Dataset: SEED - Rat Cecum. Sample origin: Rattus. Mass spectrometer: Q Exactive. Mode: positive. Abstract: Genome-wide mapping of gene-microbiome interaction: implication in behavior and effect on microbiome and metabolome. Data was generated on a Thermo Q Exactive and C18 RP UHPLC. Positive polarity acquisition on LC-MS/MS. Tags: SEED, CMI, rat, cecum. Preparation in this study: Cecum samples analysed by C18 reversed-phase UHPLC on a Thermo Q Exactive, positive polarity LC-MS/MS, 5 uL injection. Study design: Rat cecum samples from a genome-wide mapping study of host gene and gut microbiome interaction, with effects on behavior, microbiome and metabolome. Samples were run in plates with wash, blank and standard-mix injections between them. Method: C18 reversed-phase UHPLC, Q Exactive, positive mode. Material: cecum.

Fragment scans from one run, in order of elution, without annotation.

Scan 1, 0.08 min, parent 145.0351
mz,intensity
145.0349,1
126.9549,2
123.0227,1
122.0191,100
121.9663,11
116.9666,1
104.0084,4
102.9701,2
97.0076,6
84.9598,20
80.9533,1

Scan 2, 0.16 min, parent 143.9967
mz,intensity
122.0192,44
121.9660,7
120.9805,2
120.0235,41
119.9510,2
104.0088,2
103.9556,1
102.9701,17
102.9483,2
102.0126,2
97.0074,13
84.9598,100
83.9298,2
78.9972,5
71.9523,1
56.9651,1

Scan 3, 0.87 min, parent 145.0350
mz,intensity
145.0350,2
122.0190,100
121.9661,9
120.0231,1
118.0651,4
104.0084,4
102.9702,2
97.0076,9
86.0966,2
84.9598,19
78.9970,1
72.0808,2
62.9292,1

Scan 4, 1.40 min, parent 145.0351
mz,intensity
145.0352,1
122.0190,100
121.9659,9
104.0085,4
103.9559,1
102.9700,1
97.0074,7
84.9597,16
78.9970,1

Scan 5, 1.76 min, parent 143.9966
mz,intensity
122.0190,66
121.9658,6
121.0269,1
120.9805,4
120.0234,59
116.0495,1
115.0072,1
102.9700,16
102.0130,5
97.0075,21
88.1071,1
84.9597,100
78.9971,4
56.9652,1

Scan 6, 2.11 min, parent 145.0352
mz,intensity
145.0353,2
122.0191,100
121.9660,14
120.0235,1
104.0083,3
102.9699,1
97.0075,8
84.9598,13
78.9970,2
62.9294,1

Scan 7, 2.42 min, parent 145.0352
mz,intensity
145.0346,1
128.0493,3
122.0191,100
121.9661,18
104.0086,4
103.9556,3
102.9707,1
97.0076,8
84.9597,12
78.9972,1
62.9295,3
60.9868,1

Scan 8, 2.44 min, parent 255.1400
mz,intensity
255.1418,100
250.9379,8
232.9285,15
195.1110,16
194.8950,7
176.9395,8
83.0217,9

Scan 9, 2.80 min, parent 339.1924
mz,intensity
197.0818,15
196.0966,100
194.1185,19
126.0915,9
105.1170,4

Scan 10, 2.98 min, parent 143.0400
mz,intensity
128.0626,1
121.0273,2
120.9813,1
120.0234,100
118.9672,1
102.9704,6
102.0131,9
97.0075,23
84.9597,37
79.0181,1
78.9971,7
60.9868,2
60.9583,3

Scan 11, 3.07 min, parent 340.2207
mz,intensity
340.2206,100
310.2104,16
253.1882,19
125.0499,2
82.9946,2
80.9477,2

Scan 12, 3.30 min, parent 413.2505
mz,intensity
413.2517,100
373.2355,68
307.2002,10
247.1814,6
182.1182,14
156.0772,25
120.0241,5
